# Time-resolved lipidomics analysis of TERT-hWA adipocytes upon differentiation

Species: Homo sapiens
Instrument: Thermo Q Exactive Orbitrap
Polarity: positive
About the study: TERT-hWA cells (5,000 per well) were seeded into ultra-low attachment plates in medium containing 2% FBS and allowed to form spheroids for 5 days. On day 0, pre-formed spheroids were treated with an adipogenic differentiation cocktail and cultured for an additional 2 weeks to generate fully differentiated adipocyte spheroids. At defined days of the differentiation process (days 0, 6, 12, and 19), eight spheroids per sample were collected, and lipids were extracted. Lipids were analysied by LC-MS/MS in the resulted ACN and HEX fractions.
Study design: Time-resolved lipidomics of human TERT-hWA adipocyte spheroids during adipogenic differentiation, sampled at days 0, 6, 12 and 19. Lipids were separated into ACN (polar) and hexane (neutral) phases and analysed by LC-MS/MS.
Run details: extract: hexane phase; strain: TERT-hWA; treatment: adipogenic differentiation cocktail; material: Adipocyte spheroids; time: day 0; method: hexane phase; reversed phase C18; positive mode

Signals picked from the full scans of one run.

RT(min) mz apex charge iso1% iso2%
23.57 932.866 1.1e5 1 76 -
23.57 560.522 5.8e4 - - -
23.61 399.179 6.5e4 - - -
23.61 329.230 5.1e4 - - -
23.61 538.146 5.1e4 - - -
23.61 272.259 4.9e4 - - -
23.66 258.207 4.8e4 - - -
23.70 478.928 5.0e4 - - -
23.75 353.194 5.5e4 - - -
23.75 555.178 4.8e4 - - -
23.79 325.221 5.9e4 - - -
23.79 635.880 4.9e4 - - -
23.79 257.175 4.4e4 - - -
23.83 262.051 5.4e4 - - -
23.83 352.103 5.1e4 - - -
23.83 374.327 5.1e4 - - -
23.83 349.237 5.1e4 - - -
23.83 358.251 4.7e4 - - -
23.83 380.229 4.1e4 - - -
23.88 274.171 5.1e4 - - -
23.88 369.298 5.1e4 - - -
23.88 385.293 4.8e4 - - -
23.88 322.296 4.6e4 - - -
23.88 339.178 4.5e4 - - -
23.92 577.539 7.8e4 - - -
23.92 327.382 4.9e4 - - -
23.97 311.295 4.7e4 - - -
23.97 531.478 4.6e4 - - -
24.01 304.212 5.0e4 - - -
24.06 310.201 5.6e4 - - -
24.06 606.788 4.7e4 - - -
24.06 344.035 4.6e4 - - -
24.06 359.859 4.6e4 - - -
24.14 880.834 1.6e5 1 58 -
24.14 885.790 1.2e5 - - -
24.14 289.178 5.6e4 - - -
24.14 457.351 5.0e4 - - -
24.14 538.146 5.0e4 - - -
24.14 402.358 4.7e4 - - -
24.14 463.132 4.5e4 - - -
24.24 896.799 1.1e5 - - -
24.24 538.801 6.1e4 - - -
24.24 271.033 6.1e4 - - -
24.24 281.211 4.9e4 - - -
24.24 514.876 4.3e4 - - -
24.28 352.234 5.1e4 - - -
24.33 441.211 5.6e4 - - -
24.33 421.889 5.3e4 - - -
24.37 317.115 1.9e5 - - -
24.37 646.460 4.6e4 - - -
24.37 268.199 4.5e4 - - -
24.41 588.553 5.5e4 - - -
24.41 601.472 5.3e4 - - -
24.41 300.896 5.0e4 - - -
24.46 310.913 6.6e4 - - -
24.46 355.173 5.6e4 - - -
24.46 353.230 4.9e4 - - -
24.50 430.244 1.7e5 - - -
24.50 906.826 7.5e4 - - -
24.50 462.147 5.9e4 - - -
24.50 349.237 4.9e4 - - -
24.50 498.401 4.7e4 - - -
24.55 460.306 4.1e4 - - -
24.55 409.272 4.1e4 - - -
24.64 560.522 5.0e4 - - -
24.64 258.207 4.3e4 - - -
24.68 272.259 5.5e4 - - -
24.68 316.212 5.4e4 - - -
24.68 635.881 4.4e4 - - -
24.72 351.178 6.0e4 - - -
24.72 263.082 4.7e4 - - -
24.72 371.102 4.7e4 - - -
24.72 305.172 4.3e4 - - -
24.77 300.217 5.8e4 - - -
24.77 478.928 5.1e4 - - -
24.77 638.657 4.9e4 - - -
24.77 672.526 4.8e4 - - -
24.77 307.152 4.7e4 - - -
24.77 332.840 4.3e4 - - -
24.86 274.172 5.5e4 - - -
24.86 319.285 5.2e4 - - -
24.86 427.246 4.6e4 - - -
24.90 309.284 6.7e4 - - -
24.90 290.277 4.2e4 - - -
24.94 402.358 5.7e4 - - -
24.94 326.254 5.0e4 - - -
24.94 322.223 4.7e4 - - -
24.94 301.989 4.6e4 - - -
24.99 556.944 5.9e4 - - -
24.99 353.230 5.2e4 - - -
24.99 369.298 4.5e4 - - -
24.99 585.477 4.2e4 - - -
25.03 288.217 6.1e4 - - -
25.03 352.103 5.8e4 - - -
25.03 341.267 4.9e4 - - -
25.08 334.332 5.9e4 - - -
25.08 571.437 5.6e4 - - -
25.12 498.401 4.9e4 - - -
25.17 269.075 6.5e4 - - -
25.17 300.114 5.8e4 - - -
25.17 323.182 3.9e4 - - -
25.21 489.877 5.2e4 - - -
25.21 272.222 4.7e4 - - -
25.21 334.295 4.5e4 - - -
25.21 413.323 4.3e4 - - -
25.25 886.767 6.8e4 - - -
25.25 371.101 5.3e4 - - -
25.25 273.139 5.3e4 - - -
25.30 329.230 5.5e4 - - -
25.30 385.293 4.8e4 - - -
25.34 304.212 4.8e4 - - -
25.39 344.035 4.7e4 - - -
25.39 305.172 4.3e4 - - -
25.48 560.424 4.7e4 - - -
25.48 410.940 4.4e4 - - -
25.48 311.295 4.3e4 - - -
25.52 257.175 5.2e4 - - -
25.61 833.243 4.8e4 - - -
25.65 606.788 6.1e4 - - -
25.65 585.477 5.6e4 - - -
25.65 357.204 4.9e4 - - -
25.65 399.178 4.3e4 - - -
25.70 353.194 5.6e4 - - -
25.70 298.246 5.3e4 - - -
25.70 286.165 5.1e4 - - -
25.70 457.350 4.5e4 - - -
25.74 402.358 5.3e4 - - -
25.74 362.227 5.1e4 - - -
25.79 387.136 6.4e4 - - -
25.87 309.284 5.2e4 - - -
25.87 421.889 5.2e4 - - -
25.92 555.466 5.1e4 - - -
25.92 263.082 4.9e4 - - -
25.96 439.872 5.5e4 - - -
26.01 363.311 4.1e4 - - -
26.05 301.988 5.5e4 - - -
26.05 604.791 5.3e4 - - -
26.09 670.838 6.2e4 - - -
26.09 261.131 5.6e4 - - -
26.09 560.522 5.3e4 - - -
26.14 478.927 4.6e4 - - -
26.14 304.212 4.5e4 - - -
26.14 329.211 4.1e4 - - -
26.18 344.035 4.9e4 - - -
26.18 369.298 4.1e4 - - -
26.23 371.885 5.7e4 - - -
26.23 276.145 5.2e4 - - -
26.23 571.435 4.9e4 - - -
26.27 628.194 5.8e4 - - -
26.36 409.919 5.3e4 - - -
26.36 300.181 5.3e4 - - -
26.40 327.382 5.8e4 - - -
26.40 300.114 5.1e4 - - -
26.40 425.907 4.4e4 - - -
26.40 353.230 4.0e4 - - -
26.45 762.820 4.6e4 - - -
26.49 305.246 6.1e4 - - -
26.49 680.867 5.8e4 - - -
26.54 341.930 6.0e4 - - -
26.54 272.222 5.1e4 - - -
26.58 462.147 6.0e4 - - -
26.58 341.267 5.3e4 - - -
26.58 328.248 4.9e4 - - -
26.58 307.152 4.5e4 - - -
26.58 738.826 4.1e4 - - -
26.62 538.164 7.2e4 - - -
26.62 362.228 5.8e4 - - -
26.62 456.230 5.4e4 - - -
26.62 291.157 4.6e4 - - -
26.67 563.371 7.8e4 - - -
26.67 300.217 5.5e4 - - -
26.67 389.112 4.6e4 - - -
26.71 672.778 4.4e4 - - -
26.76 409.918 5.3e4 - - -
26.80 463.132 6.5e4 - - -
26.80 329.211 5.6e4 - - -
26.80 628.194 4.4e4 - - -
26.80 252.217 4.2e4 - - -
26.85 562.521 7.3e4 - - -
26.85 306.264 5.2e4 - - -
26.89 374.327 7.0e4 - - -
26.89 346.032 5.5e4 - - -
26.89 290.277 5.2e4 - - -
26.89 307.304 5.2e4 - - -
26.89 256.162 4.4e4 - - -
26.93 362.227 7.1e4 - - -
26.93 290.953 4.8e4 - - -
26.98 688.521 6.0e4 - - -
26.98 555.177 6.0e4 - - -
26.98 339.289 5.3e4 - - -
26.98 659.514 5.2e4 - - -
26.98 666.688 4.8e4 - - -
27.02 833.243 5.1e4 - - -
27.02 410.940 5.0e4 - - -
27.02 338.342 4.8e4 - - -
27.07 380.228 7.0e4 - - -
27.07 297.206 5.2e4 - - -
27.11 376.233 8.5e4 - - -
27.11 638.657 5.5e4 - - -
27.11 439.872 5.4e4 - - -
27.16 252.189 1.1e5 - - -
27.16 357.919 7.6e4 - - -
27.16 321.206 7.0e4 - - -
27.16 594.603 6.7e4 - - -
27.20 335.221 1.5e5 - - -
27.20 264.910 7.5e4 - - -
27.20 310.201 6.2e4 - - -
27.20 289.178 6.0e4 - - -
27.20 563.822 5.7e4 - - -
27.20 281.100 5.1e4 - - -
27.24 315.253 1.7e5 - - -
27.24 414.313 1.5e5 - - -
27.24 279.232 1.4e5 - - -
27.24 497.425 8.4e4 - - -
27.24 322.296 5.9e4 - - -
27.24 272.223 5.1e4 - - -
27.24 688.201 4.9e4 - - -
27.24 312.363 4.6e4 - - -
27.24 385.221 4.2e4 - - -
27.29 363.172 1.9e5 - - -
27.29 773.275 9.1e4 - - -
27.29 303.290 9.1e4 - - -
27.29 299.258 8.7e4 - - -
27.29 557.446 8.0e4 - - -
27.29 388.859 7.8e4 - - -
27.29 304.212 6.1e4 - - -
27.29 460.306 5.9e4 - - -
27.29 592.822 5.3e4 - - -
27.29 344.035 5.1e4 - - -
27.29 364.257 4.9e4 - - -
27.33 262.913 1.9e5 - - -
27.33 277.142 1.3e5 - - -
27.33 531.478 8.2e4 - - -
27.33 613.184 6.9e4 - - -
27.33 332.897 6.3e4 - - -
27.33 357.204 5.9e4 - - -
27.33 300.217 5.7e4 - - -
27.33 365.346 5.1e4 - - -
27.33 586.453 4.9e4 - - -
27.38 352.306 1.2e5 - - -
27.38 284.267 9.5e4 - - -
27.38 377.327 8.4e4 - - -
27.38 476.419 7.6e4 - - -
27.38 400.885 5.9e4 - - -
27.38 628.194 5.4e4 - - -
27.38 256.155 5.0e4 - - -
27.42 336.202 1.3e5 - - -
27.42 251.201 1.2e5 - - -
27.42 322.869 6.3e4 - - -
27.42 601.472 6.3e4 - - -
27.42 319.285 6.2e4 - - -
27.42 369.298 5.1e4 - - -
27.42 378.322 5.0e4 - - -
27.42 415.878 4.9e4 - - -
27.46 439.383 1.6e5 - - -
27.46 326.269 9.9e4 - - -
27.46 349.237 7.5e4 - - -
27.46 493.445 6.8e4 - - -
27.46 328.249 5.3e4 - - -
27.46 272.259 5.0e4 - - -
27.51 301.988 6.6e4 - - -
27.51 267.269 5.4e4 - - -
27.55 288.181 1.1e5 - - -
27.55 320.872 1.1e5 - - -
27.55 260.194 9.4e4 - - -
27.55 253.216 8.6e4 - - -
27.55 371.101 5.5e4 - - -
27.55 278.160 5.3e4 - - -
27.55 334.295 5.0e4 - - -
27.60 492.442 1.9e5 - - -
27.60 289.932 1.3e5 - - -
27.60 498.401 7.3e4 - - -
27.60 419.352 5.4e4 - - -
27.60 344.207 5.3e4 - - -
27.60 360.238 5.1e4 - - -
27.60 400.249 4.9e4 - - -
27.64 294.155 2.0e5 - - -
27.64 286.165 5.5e4 - - -
27.64 418.244 5.2e4 - - -
27.68 295.116 1.3e5 - - -
27.68 313.274 1.1e5 - - -
27.68 563.371 6.6e4 - - -
27.68 353.194 6.0e4 - - -
27.68 601.472 5.6e4 - - -
27.68 536.803 5.4e4 - - -
27.73 305.253 1.2e5 - - -
27.73 513.420 8.9e4 - - -
27.73 326.254 6.3e4 - - -
27.73 391.264 5.1e4 - - -
27.77 314.196 1.5e5 - - -
27.77 347.890 8.8e4 - - -
27.77 359.859 7.0e4 - - -
27.77 301.164 6.7e4 - - -
27.77 302.159 5.9e4 - - -
27.77 387.136 5.7e4 - - -
27.82 306.191 9.0e4 - - -
27.82 585.477 6.2e4 - - -
27.86 321.241 8.3e4 - - -
27.86 456.847 6.9e4 - - -
27.91 260.150 1.1e5 - - -
27.91 274.189 7.9e4 - - -
27.91 332.840 7.6e4 - - -
27.95 260.186 1.5e5 - - -
27.95 380.280 1.4e5 - - -
27.95 320.207 1.0e5 - - -
27.95 364.234 8.8e4 - - -
27.95 386.919 7.5e4 - - -
27.95 346.032 5.8e4 - - -
27.95 456.230 5.7e4 - - -
27.99 281.248 1.2e5 - - -
27.99 287.962 1.1e5 - - -
27.99 425.907 6.8e4 - - -
27.99 299.185 5.1e4 - - -
27.99 280.176 5.0e4 - - -
27.99 306.264 5.0e4 - - -
27.99 272.259 4.9e4 - - -
28.04 256.264 1.4e5 - - -
28.08 370.129 1.8e5 - - -
28.08 290.160 1.2e5 - - -
28.08 628.500 1.2e5 - - -
28.08 555.466 7.5e4 - - -
28.08 330.264 6.2e4 - - -
28.08 334.837 5.6e4 - - -
28.08 305.172 5.1e4 - - -
28.13 269.175 1.2e5 - - -
28.13 400.828 8.4e4 - - -
28.13 252.051 6.6e4 - - -
28.13 316.212 6.3e4 - - -
28.13 367.210 6.1e4 - - -
28.13 322.296 5.9e4 - - -
28.13 273.139 5.8e4 - - -
28.13 688.522 5.7e4 - - -
28.17 422.327 1.3e5 - - -
28.17 330.170 8.2e4 - - -
28.17 524.396 6.6e4 - - -
28.17 327.382 6.0e4 - - -
28.17 257.175 5.9e4 - - -
28.17 389.269 5.7e4 - - -
28.17 276.262 5.1e4 - - -
28.17 329.211 5.1e4 - - -
28.21 269.248 1.7e5 - - -
28.21 265.180 1.1e5 - - -
28.21 285.965 1.1e5 - - -
28.21 470.246 1.1e5 - - -
28.21 420.260 7.2e4 - - -
28.21 276.181 6.8e4 - - -
28.26 428.199 1.6e5 - - -
28.26 334.186 1.5e5 - - -
28.26 546.344 1.4e5 - - -
28.26 536.803 5.4e4 - - -
28.26 325.293 4.7e4 - - -
28.30 427.847 7.9e4 - - -
28.30 272.222 5.8e4 - - -
28.35 274.165 1.4e5 - - -
28.35 332.207 1.3e5 - - -
28.35 352.248 1.2e5 - - -
28.35 366.264 1.2e5 - - -
28.35 469.394 1.0e5 - - -
28.35 348.202 6.9e4 - - -
28.35 303.985 6.5e4 - - -
28.35 276.145 6.5e4 - - -
28.35 408.332 5.6e4 - - -
28.35 256.163 5.5e4 - - -
28.35 638.657 5.5e4 - - -
28.35 287.148 5.4e4 - - -
28.35 310.200 4.9e4 - - -
28.39 257.190 1.5e5 - - -
28.39 309.228 1.2e5 - - -
28.39 497.398 7.9e4 - - -
28.39 464.293 7.3e4 - - -
28.39 774.274 6.5e4 - - -
28.39 369.298 6.2e4 - - -
28.39 304.212 6.1e4 - - -
28.39 391.311 6.0e4 - - -
28.39 688.201 5.5e4 - - -
28.39 307.152 5.4e4 - - -
28.39 289.178 5.0e4 - - -
28.43 292.285 1.7e5 - - -
28.43 304.176 1.2e5 - - -
28.43 285.243 8.5e4 - - -
28.43 298.246 6.5e4 - - -
28.43 520.437 5.7e4 - - -
28.43 334.295 5.4e4 - - -
28.43 460.307 4.5e4 - - -
28.48 297.279 7.0e4 - - -
28.48 300.181 6.4e4 - - -
28.52 316.175 9.3e4 - - -
28.52 320.243 8.0e4 - - -
28.52 311.295 6.4e4 - - -
28.57 761.221 6.7e4 - - -
28.57 309.284 6.7e4 - - -
28.57 389.112 4.9e4 - - -
28.61 362.217 1.3e5 - - -
28.61 295.190 6.6e4 - - -
28.61 271.227 6.6e4 - - -
28.61 359.206 5.4e4 - - -
28.65 332.897 6.6e4 - - -
28.65 387.136 6.2e4 - - -
28.65 364.175 5.3e4 - - -
28.65 256.155 5.0e4 - - -
